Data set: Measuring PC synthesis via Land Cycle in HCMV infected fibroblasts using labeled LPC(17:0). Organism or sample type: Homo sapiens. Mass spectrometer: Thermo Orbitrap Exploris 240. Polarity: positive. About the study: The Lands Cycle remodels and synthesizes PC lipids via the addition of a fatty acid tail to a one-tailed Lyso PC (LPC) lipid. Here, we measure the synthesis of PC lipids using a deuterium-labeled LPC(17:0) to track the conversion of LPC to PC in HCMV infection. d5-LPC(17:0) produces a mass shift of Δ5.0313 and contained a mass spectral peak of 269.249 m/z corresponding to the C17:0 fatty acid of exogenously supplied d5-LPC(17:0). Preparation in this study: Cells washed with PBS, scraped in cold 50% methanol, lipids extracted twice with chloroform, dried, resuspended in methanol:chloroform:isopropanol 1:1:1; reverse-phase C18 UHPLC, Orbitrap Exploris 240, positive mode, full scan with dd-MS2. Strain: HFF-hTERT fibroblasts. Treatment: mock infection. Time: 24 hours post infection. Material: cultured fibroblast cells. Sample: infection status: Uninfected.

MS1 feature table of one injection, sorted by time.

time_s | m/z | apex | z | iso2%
499 | 846.623 | 3.7e5 | - | -
499 | 895.627 | 2.7e5 | - | -
499 | 563.503 | 1.6e5 | - | -
499 | 745.719 | 1.6e5 | - | -
499 | 550.353 | 1.3e5 | - | -
499 | 341.269 | 1.2e5 | - | -
499 | 477.441 | 1.1e5 | - | -
499 | 772.587 | 1.0e5 | - | -
499 | 718.536 | 8.3e4 | - | -
500 | 598.541 | 3.8e5 | - | -
500 | 603.496 | 2.0e5 | - | -
501 | 682.635 | 4.1e5 | 1 | -
501 | 894.624 | 2.5e5 | - | -
501 | 572.489 | 1.2e5 | - | -
501 | 503.356 | 1.2e5 | - | -
501 | 795.609 | 1.1e5 | - | -
501 | 517.447 | 8.2e4 | - | -
501 | 796.583 | 7.2e5 | 1 | -
501 | 660.556 | 5.3e5 | 1 | -
501 | 744.650 | 3.8e5 | 1 | -
501 | 1075.871 | 3.8e5 | 1 | -
501 | 644.597 | 2.7e5 | - | -
501 | 626.587 | 2.2e5 | 1 | -
501 | 1150.819 | 2.2e5 | 1 | -
501 | 818.564 | 2.0e5 | 1 | -
501 | 780.635 | 1.2e5 | - | -
501 | 613.182 | 1.1e5 | - | -
501 | 800.555 | 1.0e5 | - | -
502 | 665.512 | 2.5e5 | - | -
502 | 1172.800 | 2.1e5 | 1 | -
502 | 614.586 | 1.9e5 | - | -
502 | 764.661 | 1.7e5 | - | -
502 | 1064.720 | 1.3e5 | - | -
502 | 956.738 | 1.2e5 | - | -
502 | 632.598 | 2.1e5 | 1 | -
502 | 847.628 | 1.8e5 | - | -
503 | 339.289 | 3.3e5 | - | -
503 | 786.682 | 2.7e5 | - | -
503 | 596.597 | 1.4e5 | - | -
503 | 685.519 | 1.0e5 | - | -
